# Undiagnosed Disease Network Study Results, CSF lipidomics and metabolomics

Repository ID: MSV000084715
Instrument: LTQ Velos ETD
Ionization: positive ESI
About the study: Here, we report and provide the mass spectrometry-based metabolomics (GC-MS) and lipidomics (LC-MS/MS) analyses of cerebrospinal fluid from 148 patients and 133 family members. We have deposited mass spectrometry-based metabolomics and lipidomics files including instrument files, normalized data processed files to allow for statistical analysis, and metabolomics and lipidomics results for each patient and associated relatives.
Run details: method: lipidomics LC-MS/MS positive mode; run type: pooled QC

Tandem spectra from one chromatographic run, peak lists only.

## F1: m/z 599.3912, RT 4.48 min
{"peaks": [[298.1853, 1.000], [499.2958, 0.622], [184.1662, 0.586], [216.1061, 0.572], [467.3677, 0.304], [385.2643, 0.288], [302.2002, 0.245], [459.3055, 0.069], [416.2191, 0.061], [159.0293, 0.047]]}

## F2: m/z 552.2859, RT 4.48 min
{"peaks": [[465.1608, 1.000], [535.3102, 0.250], [495.3575, 0.240], [546.1058, 0.204], [534.3062, 0.132], [492.0945, 0.120], [499.4130, 0.118], [494.2436, 0.102], [424.0915, 0.091], [493.2886, 0.082]]}

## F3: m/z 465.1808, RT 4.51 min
{"peaks": [[433.1476, 1.000], [387.1721, 0.670], [409.1214, 0.233], [331.1062, 0.040]]}

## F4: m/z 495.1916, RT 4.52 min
{"peaks": [[439.0654, 1.000], [369.1573, 0.139], [440.0482, 0.022]]}

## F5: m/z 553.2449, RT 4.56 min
{"peaks": [[495.1833, 1.000], [496.1577, 0.942], [553.2484, 0.336], [545.1625, 0.131], [409.1690, 0.078], [494.3213, 0.054], [545.9081, 0.051], [536.1676, 0.050], [482.0607, 0.049], [537.2885, 0.032]]}

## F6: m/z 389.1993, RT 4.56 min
{"peaks": [[333.1368, 1.000], [389.2002, 0.300], [332.1349, 0.265], [277.0744, 0.026], [177.0198, 0.024], [175.0162, 0.024], [233.0845, 0.022]]}

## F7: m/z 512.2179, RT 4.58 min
{"peaks": [[495.2121, 1.000], [494.4037, 0.229], [503.5174, 0.174], [477.4560, 0.090], [456.0927, 0.088], [454.1433, 0.083], [467.2214, 0.072], [476.6644, 0.063], [455.0306, 0.056], [440.5027, 0.056]]}

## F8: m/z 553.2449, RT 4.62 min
{"peaks": [[495.1757, 1.000], [544.8626, 0.151], [493.2625, 0.085], [535.2932, 0.072], [544.2148, 0.070], [494.1583, 0.042], [536.3275, 0.041], [465.2879, 0.040], [425.0876, 0.039], [388.2433, 0.036]]}

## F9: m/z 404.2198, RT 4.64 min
{"peaks": [[387.1366, 1.000], [386.3010, 0.359], [369.1581, 0.261], [348.9863, 0.260], [330.3176, 0.165], [341.3043, 0.092], [311.7401, 0.090], [344.8297, 0.086], [162.0133, 0.077], [329.2176, 0.076]]}

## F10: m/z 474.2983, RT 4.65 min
{"peaks": [[457.2182, 1.000], [387.2818, 0.707], [456.2593, 0.416], [439.3767, 0.334], [414.1098, 0.185], [411.3364, 0.167], [467.7917, 0.143], [402.2377, 0.102], [425.4052, 0.092], [325.0352, 0.087]]}

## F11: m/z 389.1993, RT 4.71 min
{"peaks": [[333.1366, 1.000], [389.1996, 0.303], [332.1346, 0.294], [277.0739, 0.037], [331.1305, 0.032], [175.0158, 0.031], [276.0717, 0.021], [232.0818, 0.020], [233.0842, 0.020]]}

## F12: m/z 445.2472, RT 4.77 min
{"peaks": [[429.2176, 1.000], [427.2956, 0.871], [385.1920, 0.703], [389.2412, 0.561], [428.2858, 0.557], [436.8606, 0.378], [387.3663, 0.367], [333.0981, 0.347], [357.2733, 0.288], [413.2779, 0.271]]}

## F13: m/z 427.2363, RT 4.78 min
{"peaks": [[409.2538, 1.000], [315.2059, 0.695], [269.2331, 0.390], [410.2532, 0.338], [185.1889, 0.318], [367.1317, 0.317], [369.1402, 0.192], [391.2168, 0.184], [381.1147, 0.180], [395.2085, 0.145]]}

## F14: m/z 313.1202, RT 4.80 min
{"peaks": [[257.0984, 1.000], [83.0755, 0.588], [175.0099, 0.252], [138.0831, 0.130], [295.1931, 0.113], [227.0451, 0.089], [253.1033, 0.042], [283.1534, 0.037], [271.1007, 0.029], [231.1021, 0.029]]}

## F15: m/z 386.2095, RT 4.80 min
{"peaks": [[369.2266, 1.000], [314.2515, 0.107], [325.9924, 0.067], [351.2087, 0.050], [331.2451, 0.043], [328.1735, 0.042], [313.1105, 0.032], [341.2718, 0.030], [298.0564, 0.029], [330.1506, 0.024]]}

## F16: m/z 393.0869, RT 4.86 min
{"peaks": [[337.0667, 1.000], [375.2788, 0.052]]}

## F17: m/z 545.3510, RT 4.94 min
{"peaks": [[527.3171, 1.000], [489.1479, 0.996], [485.0850, 0.765], [528.3111, 0.401], [487.1586, 0.361], [471.2372, 0.296], [357.2649, 0.225], [457.1614, 0.216], [509.4227, 0.216], [488.1376, 0.216]]}

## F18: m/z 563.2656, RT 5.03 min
{"peaks": [[507.1992, 1.000], [545.3600, 0.216], [505.2395, 0.126], [519.1204, 0.098], [503.3715, 0.074], [506.4854, 0.069], [544.5582, 0.056], [554.9281, 0.037], [373.1548, 0.030], [431.1882, 0.030]]}

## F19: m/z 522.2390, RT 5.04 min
{"peaks": [[449.1512, 1.000], [505.0251, 0.452], [466.1762, 0.118], [464.1290, 0.028]]}

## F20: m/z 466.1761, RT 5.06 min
{"peaks": [[448.5085, 1.000], [449.1956, 0.495], [184.0570, 0.230], [104.0978, 0.120], [449.8194, 0.022]]}

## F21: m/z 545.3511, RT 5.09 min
{"peaks": [[489.1017, 1.000], [485.2643, 0.448], [527.3569, 0.281], [487.2260, 0.212], [528.4537, 0.180], [500.6741, 0.151], [467.1181, 0.133], [509.1214, 0.123], [457.2212, 0.119], [415.2236, 0.109]]}

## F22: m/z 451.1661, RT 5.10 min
{"peaks": [[395.1181, 1.000], [387.2013, 0.497], [433.1504, 0.434], [394.2123, 0.250], [393.1216, 0.052], [331.1473, 0.044]]}

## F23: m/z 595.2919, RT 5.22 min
{"peaks": [[481.1763, 1.000], [539.2289, 0.306], [425.1129, 0.121], [595.2921, 0.041], [409.1087, 0.040], [213.0550, 0.032]]}

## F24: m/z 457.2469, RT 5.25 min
{"peaks": [[156.1387, 1.000], [457.2405, 0.184], [157.1427, 0.121], [325.1656, 0.106], [181.0848, 0.048], [111.0802, 0.047], [209.0793, 0.047], [392.2097, 0.046], [226.8018, 0.043], [410.6718, 0.042]]}

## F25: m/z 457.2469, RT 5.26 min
{"peaks": [[439.2674, 1.000], [156.0924, 0.673], [397.0281, 0.408], [440.3330, 0.321], [413.0257, 0.283], [399.1901, 0.276], [325.2122, 0.220], [369.2685, 0.210], [421.3328, 0.178], [382.9726, 0.157]]}

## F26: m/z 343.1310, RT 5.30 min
{"peaks": [[287.0466, 1.000], [325.2119, 0.280], [283.0054, 0.186], [326.2007, 0.075], [83.0458, 0.074], [255.0739, 0.072], [240.2007, 0.054], [313.1948, 0.051], [243.2249, 0.051], [307.0815, 0.041]]}

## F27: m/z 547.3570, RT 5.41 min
{"peaks": [[530.3478, 1.000], [529.2675, 0.983], [487.2607, 0.658], [489.2082, 0.337], [541.2227, 0.175], [538.0919, 0.173], [488.3575, 0.141], [538.8938, 0.105], [499.2567, 0.101], [515.3917, 0.089]]}

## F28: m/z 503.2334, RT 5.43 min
{"peaks": [[447.1449, 1.000], [217.0537, 0.130], [353.1650, 0.102], [485.2538, 0.037], [486.3087, 0.034], [446.2773, 0.026]]}

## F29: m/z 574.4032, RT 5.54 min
{"peaks": [[557.3431, 1.000], [556.3385, 0.724], [539.2104, 0.454], [565.2533, 0.305], [497.2240, 0.297], [471.1765, 0.230], [530.3920, 0.140], [514.2000, 0.125], [515.0363, 0.125], [555.6669, 0.125]]}

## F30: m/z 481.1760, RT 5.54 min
{"peaks": [[425.1137, 1.000], [245.0945, 0.330], [481.1744, 0.235], [181.0266, 0.226], [195.0423, 0.200], [189.0316, 0.129], [369.0507, 0.117], [313.1208, 0.050], [369.1829, 0.045], [165.0315, 0.034]]}

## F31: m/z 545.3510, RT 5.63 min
{"peaks": [[439.3060, 1.000], [525.1423, 0.986], [371.2451, 0.831], [503.2476, 0.611], [489.3253, 0.590], [197.0545, 0.474], [301.0679, 0.469], [513.4098, 0.447], [507.4026, 0.443], [526.5550, 0.438]]}

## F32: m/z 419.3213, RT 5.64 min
{"peaks": [[192.0962, 1.000], [191.0902, 0.906], [209.1228, 0.654], [163.1172, 0.460], [162.1111, 0.228], [373.3163, 0.076], [190.0840, 0.068], [372.3103, 0.050], [133.0844, 0.042], [134.0907, 0.037]]}

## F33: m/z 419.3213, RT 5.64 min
{"peaks": [[209.1100, 1.000], [401.3094, 0.265], [400.3397, 0.179], [191.0875, 0.142], [192.0888, 0.129], [208.2244, 0.124], [373.3025, 0.102], [372.2946, 0.069], [163.1102, 0.053], [162.1130, 0.024]]}

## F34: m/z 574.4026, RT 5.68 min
{"peaks": [[556.4756, 1.000], [557.3961, 0.739], [539.3843, 0.147], [524.8548, 0.102], [497.3248, 0.096], [416.2448, 0.068], [521.0697, 0.056], [520.4017, 0.050], [529.3530, 0.043], [565.8221, 0.041]]}

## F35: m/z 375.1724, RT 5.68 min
{"peaks": [[319.1104, 1.000], [375.1735, 0.605], [263.0477, 0.470]]}

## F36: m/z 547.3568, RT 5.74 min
{"peaks": [[538.1576, 1.000], [538.8001, 0.299], [529.3693, 0.160], [530.3900, 0.139], [475.0495, 0.113], [487.2353, 0.074], [475.9346, 0.042], [488.3880, 0.024]]}

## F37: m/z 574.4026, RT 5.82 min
{"peaks": [[556.3518, 1.000], [557.3987, 0.495], [539.4410, 0.211], [497.4011, 0.130], [451.4688, 0.126], [452.4991, 0.118], [538.4191, 0.092], [515.4742, 0.085], [566.3099, 0.085], [564.9795, 0.073]]}

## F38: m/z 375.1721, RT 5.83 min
{"peaks": [[319.1106, 1.000], [375.1739, 0.590], [263.0479, 0.468]]}

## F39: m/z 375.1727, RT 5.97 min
{"peaks": [[319.1102, 1.000], [263.0475, 0.679], [375.1734, 0.408]]}

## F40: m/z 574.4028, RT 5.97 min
{"peaks": [[481.3266, 1.000], [557.1811, 0.908], [530.2970, 0.822], [488.3851, 0.658], [487.2953, 0.632], [556.2939, 0.495], [539.1308, 0.314], [452.4159, 0.285], [515.6140, 0.251], [444.2437, 0.249]]}

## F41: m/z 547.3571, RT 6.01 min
{"peaks": [[487.3442, 1.000], [530.3426, 0.737], [529.3609, 0.488], [488.2823, 0.395], [538.6831, 0.309], [537.6902, 0.089], [503.1566, 0.083], [431.2349, 0.076], [512.3079, 0.067], [542.2387, 0.064]]}

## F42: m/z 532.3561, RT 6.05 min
{"peaks": [[487.2910, 1.000], [515.3716, 0.282], [431.2296, 0.228], [487.9559, 0.026]]}

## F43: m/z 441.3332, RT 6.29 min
{"peaks": [[423.2805, 1.000], [381.2392, 0.539], [409.3878, 0.383], [315.2223, 0.368], [424.2868, 0.309], [348.7376, 0.270], [383.1743, 0.202], [333.6524, 0.180], [353.1804, 0.161], [405.4070, 0.147]]}

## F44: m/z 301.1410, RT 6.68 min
{"peaks": [[301.1441, 1.000], [283.1862, 0.535], [255.2346, 0.190], [273.2339, 0.146], [259.1501, 0.100], [241.1261, 0.097], [240.2334, 0.096], [231.2238, 0.075], [173.2151, 0.061], [215.1724, 0.052]]}

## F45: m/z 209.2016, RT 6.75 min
{"peaks": [[191.1072, 1.000], [149.0150, 0.156], [182.1391, 0.140], [167.0370, 0.111], [192.1400, 0.099], [139.1546, 0.079], [135.0568, 0.069], [151.0794, 0.062], [121.1290, 0.059], [209.1990, 0.055]]}

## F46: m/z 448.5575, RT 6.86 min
{"peaks": [[431.5257, 1.000], [131.0250, 0.357], [129.0446, 0.312], [148.0653, 0.096], [209.0934, 0.088], [210.1017, 0.077], [290.1276, 0.077], [141.1670, 0.055], [289.1522, 0.050], [348.7737, 0.042]]}

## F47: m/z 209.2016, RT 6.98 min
{"peaks": [[191.1033, 1.000], [149.0515, 0.464], [167.0463, 0.324], [139.1832, 0.187], [153.1754, 0.085], [163.1512, 0.081], [121.1147, 0.066], [181.0763, 0.064], [135.1480, 0.048], [113.1337, 0.043]]}

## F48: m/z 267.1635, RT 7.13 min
{"peaks": [[249.1775, 1.000], [169.0941, 0.563], [123.1200, 0.373], [209.0751, 0.339], [225.2014, 0.284], [211.0726, 0.256], [231.2250, 0.241], [207.1109, 0.218], [183.1763, 0.164], [203.1166, 0.149]]}

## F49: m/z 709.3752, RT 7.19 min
{"peaks": [[691.4763, 1.000], [649.3992, 0.880], [692.4393, 0.787], [651.4039, 0.676], [665.7610, 0.386], [673.2370, 0.384], [664.9606, 0.332], [481.2573, 0.284], [623.7556, 0.247], [677.4700, 0.206]]}

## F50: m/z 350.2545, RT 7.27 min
{"peaks": [[171.0603, 1.000], [218.1079, 0.923], [350.2515, 0.144], [143.0899, 0.065], [144.0752, 0.062], [332.1947, 0.053], [115.1233, 0.045], [333.2558, 0.040]]}

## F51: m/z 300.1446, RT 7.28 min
{"peaks": [[283.1217, 1.000], [282.1333, 0.799], [258.1580, 0.193], [254.3038, 0.190], [240.2342, 0.108], [257.3003, 0.105], [255.2518, 0.101], [243.1743, 0.090], [201.2206, 0.073], [258.9999, 0.061]]}

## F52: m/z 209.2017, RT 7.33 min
{"peaks": [[191.0842, 1.000], [149.0115, 0.506], [182.1519, 0.402], [167.0546, 0.388], [139.1646, 0.288], [151.1547, 0.141], [192.1458, 0.134], [152.1751, 0.125], [163.1919, 0.085], [153.1606, 0.084]]}

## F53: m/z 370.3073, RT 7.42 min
{"peaks": [[132.0822, 1.000], [352.2408, 0.319], [353.1609, 0.128], [324.3477, 0.106], [310.1866, 0.081], [86.0885, 0.058], [311.1698, 0.052], [90.0667, 0.046], [328.2936, 0.039], [329.1586, 0.035]]}

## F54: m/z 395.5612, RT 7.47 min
{"peaks": [[95.0863, 1.000], [96.0930, 0.027], [94.0800, 0.026]]}

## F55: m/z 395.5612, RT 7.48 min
{"peaks": [[377.4278, 1.000], [95.0999, 0.913], [349.3601, 0.147], [96.1307, 0.075], [335.1743, 0.065], [337.2428, 0.043], [239.1236, 0.039], [307.1695, 0.030], [359.1026, 0.025], [378.3439, 0.024]]}

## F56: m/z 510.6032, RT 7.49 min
{"peaks": [[192.0964, 1.000], [210.1293, 0.749], [163.1174, 0.491], [191.0903, 0.405], [193.1024, 0.354], [164.1236, 0.317], [162.1112, 0.088], [133.0845, 0.057], [134.0907, 0.043], [209.1230, 0.032]]}

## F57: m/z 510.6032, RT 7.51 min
{"peaks": [[210.1059, 1.000], [491.6513, 0.408], [192.1169, 0.366], [191.1390, 0.165], [193.1159, 0.139], [163.1184, 0.132], [211.1075, 0.065], [209.1830, 0.057], [493.4719, 0.044], [490.6724, 0.038]]}

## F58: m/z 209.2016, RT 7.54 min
{"peaks": [[191.0921, 1.000], [149.0475, 0.422], [167.1424, 0.280], [139.1074, 0.224], [192.1947, 0.214], [153.1257, 0.125], [151.1232, 0.119], [163.1940, 0.092], [166.1694, 0.045], [135.1338, 0.039]]}

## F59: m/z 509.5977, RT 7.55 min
{"peaks": [[192.0963, 1.000], [191.0901, 0.810], [163.1172, 0.576], [210.1292, 0.482], [209.1228, 0.440], [162.1110, 0.282], [193.1024, 0.233], [164.1235, 0.198], [190.0839, 0.090], [133.0844, 0.078]]}

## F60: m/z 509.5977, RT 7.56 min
{"peaks": [[491.5542, 1.000], [210.0776, 0.819], [209.0993, 0.717], [463.5560, 0.538], [192.0644, 0.412], [191.0799, 0.340], [163.0950, 0.128], [162.0863, 0.122], [193.0526, 0.106], [190.0461, 0.061]]}

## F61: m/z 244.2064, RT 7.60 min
{"peaks": [[226.1524, 1.000], [227.2639, 0.706], [167.1874, 0.371], [209.1062, 0.135], [186.2398, 0.128], [176.2248, 0.096], [216.2646, 0.093], [202.1678, 0.086], [184.2325, 0.068], [160.9355, 0.064]]}

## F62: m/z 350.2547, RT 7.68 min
{"peaks": [[171.0937, 1.000], [218.1065, 0.876], [143.1687, 0.055], [332.2366, 0.052], [144.1250, 0.051], [115.1437, 0.034], [333.1961, 0.028]]}

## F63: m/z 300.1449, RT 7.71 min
{"peaks": [[283.1875, 1.000], [282.2051, 0.851], [240.2576, 0.315], [255.2214, 0.167], [254.2939, 0.152], [241.1305, 0.116], [268.2214, 0.112], [242.2809, 0.094], [257.3004, 0.086], [258.1612, 0.081]]}

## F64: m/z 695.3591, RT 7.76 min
{"peaks": [[637.2838, 1.000], [686.5815, 0.753], [687.4693, 0.323], [659.0608, 0.125], [656.6934, 0.102], [657.8004, 0.094], [678.5474, 0.063], [688.4323, 0.062], [638.4905, 0.059], [677.4086, 0.050]]}

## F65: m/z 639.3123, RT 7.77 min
{"peaks": [[583.2504, 1.000], [527.1876, 0.284], [582.2478, 0.260], [526.1847, 0.162], [639.3140, 0.158], [394.0907, 0.087], [395.0923, 0.072], [393.0877, 0.050], [338.0278, 0.030], [337.0252, 0.029]]}

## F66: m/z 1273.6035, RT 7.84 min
{"peaks": [[581.2443, 1.000], [637.3063, 0.248], [525.1846, 0.208], [393.0881, 0.081], [469.1061, 0.053], [955.2778, 0.043], [665.3661, 0.041], [495.8697, 0.039], [582.2427, 0.038], [558.7399, 0.037]]}

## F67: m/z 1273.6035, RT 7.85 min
{"peaks": [[637.3137, 1.000], [581.2693, 0.372], [525.1881, 0.124], [637.9197, 0.029]]}

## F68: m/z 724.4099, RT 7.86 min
{"peaks": [[638.4097, 1.000], [637.4258, 0.722], [706.6525, 0.678], [625.4097, 0.396], [707.4351, 0.321], [690.6024, 0.279], [588.5717, 0.256], [668.3815, 0.253], [462.4460, 0.191], [688.4971, 0.189]]}

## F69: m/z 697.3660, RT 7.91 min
{"peaks": [[637.3452, 1.000], [659.3701, 0.451], [688.5114, 0.228], [660.4053, 0.096], [638.4362, 0.093], [679.7655, 0.024], [567.5931, 0.022], [689.3695, 0.020]]}

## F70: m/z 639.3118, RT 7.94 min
{"peaks": [[583.2502, 1.000], [527.1873, 0.286], [582.2477, 0.222], [526.1848, 0.145], [639.3135, 0.142], [394.0907, 0.087], [395.0926, 0.068], [393.0875, 0.045], [338.0278, 0.033], [337.0254, 0.030]]}

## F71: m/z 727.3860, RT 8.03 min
{"peaks": [[669.3339, 1.000], [613.2708, 0.423], [670.3372, 0.286], [727.3875, 0.197], [369.1838, 0.128], [614.2753, 0.107], [557.2080, 0.068]]}

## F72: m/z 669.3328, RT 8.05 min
{"peaks": [[369.1840, 1.000], [613.2711, 0.988], [557.2079, 0.573], [669.3343, 0.471], [313.1211, 0.294], [181.0267, 0.170], [283.1102, 0.113], [245.0947, 0.071], [501.1458, 0.040], [383.1994, 0.034]]}

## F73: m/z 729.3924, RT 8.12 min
{"peaks": [[670.3368, 1.000], [671.3398, 0.529], [614.2751, 0.335], [729.3951, 0.236], [669.3331, 0.195], [615.2772, 0.149], [613.2734, 0.096], [369.1877, 0.069], [370.1867, 0.056], [150.8727, 0.026]]}

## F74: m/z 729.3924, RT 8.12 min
{"peaks": [[670.3817, 1.000], [671.3743, 0.178], [669.4039, 0.166]]}

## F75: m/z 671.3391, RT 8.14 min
{"peaks": [[614.2744, 1.000], [370.1870, 0.957], [615.2769, 0.809], [369.1840, 0.666], [558.2119, 0.582], [671.3401, 0.453], [559.2140, 0.366], [371.1896, 0.349], [313.1210, 0.254], [181.0266, 0.247]]}

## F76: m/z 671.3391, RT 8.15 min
{"peaks": [[614.4384, 1.000], [615.2361, 0.414], [613.7119, 0.219], [370.2070, 0.055], [558.2387, 0.051], [369.1992, 0.038], [559.2241, 0.027]]}

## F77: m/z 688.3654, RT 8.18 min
{"peaks": [[671.4232, 1.000], [688.3644, 0.320], [679.6169, 0.188], [670.6531, 0.112], [471.0691, 0.042], [629.4299, 0.041], [645.4542, 0.038], [628.3344, 0.038], [184.0577, 0.037], [653.3530, 0.033]]}

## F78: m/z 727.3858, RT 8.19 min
{"peaks": [[669.3352, 1.000], [613.2708, 0.952], [369.1826, 0.391], [557.2120, 0.167], [313.1173, 0.081], [641.7461, 0.069], [398.3015, 0.064], [642.2663, 0.062], [169.8281, 0.060], [472.3860, 0.058]]}

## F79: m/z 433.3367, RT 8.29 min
{"peaks": [[205.1058, 1.000], [206.1119, 0.958], [163.1173, 0.668], [223.1387, 0.634], [373.3165, 0.236], [162.1111, 0.198], [133.1086, 0.103], [191.1124, 0.087], [372.3105, 0.066], [204.0996, 0.056]]}

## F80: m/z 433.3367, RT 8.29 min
{"peaks": [[223.1267, 1.000], [401.2826, 0.605], [400.2650, 0.202], [415.3702, 0.194], [373.2924, 0.142], [205.1024, 0.140], [206.0972, 0.115], [414.3462, 0.109], [372.2806, 0.051], [133.0754, 0.032]]}

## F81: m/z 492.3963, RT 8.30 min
{"peaks": [[433.2749, 1.000], [164.1243, 0.654], [163.0157, 0.371], [224.1466, 0.329], [164.8811, 0.311], [251.0157, 0.305], [323.8589, 0.295], [490.3079, 0.295]]}

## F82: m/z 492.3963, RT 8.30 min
{"peaks": [[474.3098, 1.000], [475.3510, 0.992], [473.2733, 0.603], [447.3417, 0.501], [483.0627, 0.484], [434.4235, 0.428], [464.6695, 0.366], [433.2555, 0.357], [483.9625, 0.321], [457.1330, 0.292]]}

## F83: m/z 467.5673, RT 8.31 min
{"peaks": [[167.0677, 1.000], [449.5491, 0.374], [121.0475, 0.208], [120.0691, 0.165], [168.0674, 0.036]]}

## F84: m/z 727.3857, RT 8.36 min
{"peaks": [[427.1891, 1.000], [671.2759, 0.497], [669.3326, 0.228], [371.1264, 0.167], [239.0324, 0.149], [615.2115, 0.134], [613.2737, 0.102], [133.0866, 0.033], [123.0420, 0.023], [213.9409, 0.022]]}

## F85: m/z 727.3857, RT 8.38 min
{"peaks": [[671.2535, 1.000], [669.2324, 0.972], [427.1066, 0.462], [667.2224, 0.115], [718.2332, 0.095], [709.5831, 0.088], [719.1111, 0.078], [708.9105, 0.061], [695.1445, 0.052], [672.2974, 0.050]]}

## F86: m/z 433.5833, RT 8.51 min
{"peaks": [[133.1085, 1.000], [133.0836, 0.310]]}

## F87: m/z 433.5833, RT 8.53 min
{"peaks": [[133.0903, 1.000], [414.6661, 0.074], [386.7272, 0.068], [416.2124, 0.058], [134.0564, 0.041], [166.0766, 0.032], [167.0892, 0.023]]}

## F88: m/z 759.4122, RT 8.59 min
{"peaks": [[401.2100, 1.000], [701.3586, 0.454], [283.2639, 0.420], [284.2675, 0.135], [245.0950, 0.084], [133.0867, 0.064], [184.0741, 0.049], [241.0626, 0.046], [459.2121, 0.032], [645.2945, 0.029]]}

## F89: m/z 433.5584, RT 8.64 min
{"peaks": [[133.0835, 1.000], [114.0666, 0.043], [90.0551, 0.021], [133.1061, 0.020]]}

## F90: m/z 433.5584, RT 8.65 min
{"peaks": [[133.0365, 1.000], [415.5771, 0.123], [387.5493, 0.079], [114.1459, 0.056]]}

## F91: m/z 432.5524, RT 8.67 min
{"peaks": [[133.0747, 1.000], [415.2033, 0.183], [414.4739, 0.153], [114.0524, 0.045], [132.1214, 0.039]]}

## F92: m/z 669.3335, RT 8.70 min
{"peaks": [[369.1841, 1.000], [613.2712, 0.928], [557.2080, 0.561], [669.3346, 0.409], [313.1211, 0.322], [181.0267, 0.184], [283.1104, 0.128], [245.0948, 0.080], [501.1458, 0.041], [383.1999, 0.035]]}

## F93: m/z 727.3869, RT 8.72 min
{"peaks": [[669.3190, 1.000], [667.2954, 0.323], [709.3820, 0.305], [671.3359, 0.160], [710.4051, 0.144], [650.7665, 0.115], [718.8479, 0.093], [557.2768, 0.075], [641.2649, 0.074], [691.8563, 0.074]]}

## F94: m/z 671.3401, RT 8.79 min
{"peaks": [[370.1870, 1.000], [614.2742, 0.999], [615.2767, 0.932], [369.1839, 0.717], [558.2117, 0.571], [671.3392, 0.520], [559.2142, 0.423], [371.1897, 0.401], [313.1209, 0.286], [181.0266, 0.265]]}

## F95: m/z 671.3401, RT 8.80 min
{"peaks": [[614.4323, 1.000], [615.2875, 0.562], [613.6556, 0.190], [558.2472, 0.057], [370.2318, 0.051], [369.2462, 0.044], [593.3956, 0.034], [559.2529, 0.034]]}

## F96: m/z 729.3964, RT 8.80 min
{"peaks": [[271.1298, 1.000], [296.6801, 0.905], [251.0560, 0.884], [436.2049, 0.877], [278.2281, 0.864], [660.4789, 0.853], [132.1048, 0.814], [102.8797, 0.811], [112.8722, 0.798], [287.2939, 0.790]]}

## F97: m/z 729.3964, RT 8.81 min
{"peaks": [[671.3365, 1.000], [670.4699, 0.217], [669.3777, 0.157], [711.5328, 0.092], [613.2706, 0.029], [668.4095, 0.024]]}

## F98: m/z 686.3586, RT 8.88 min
{"peaks": [[669.4263, 1.000], [668.3939, 0.300], [627.3939, 0.167], [626.2956, 0.130], [431.1228, 0.119], [601.2004, 0.109], [628.4330, 0.089], [459.0102, 0.080], [625.1966, 0.075], [612.3615, 0.067]]}

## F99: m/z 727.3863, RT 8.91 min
{"peaks": [[669.4163, 1.000], [709.3551, 0.527], [667.4742, 0.498], [691.4803, 0.292], [710.4345, 0.152], [471.2763, 0.119], [643.4366, 0.118], [681.6082, 0.117], [654.4221, 0.116], [666.6968, 0.111]]}

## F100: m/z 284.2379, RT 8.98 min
{"peaks": [[266.2193, 1.000], [267.1739, 0.788], [224.1240, 0.682], [249.2440, 0.247], [252.2491, 0.233], [226.2239, 0.215], [210.2049, 0.180], [248.2752, 0.133], [171.9163, 0.120], [242.1673, 0.108]]}
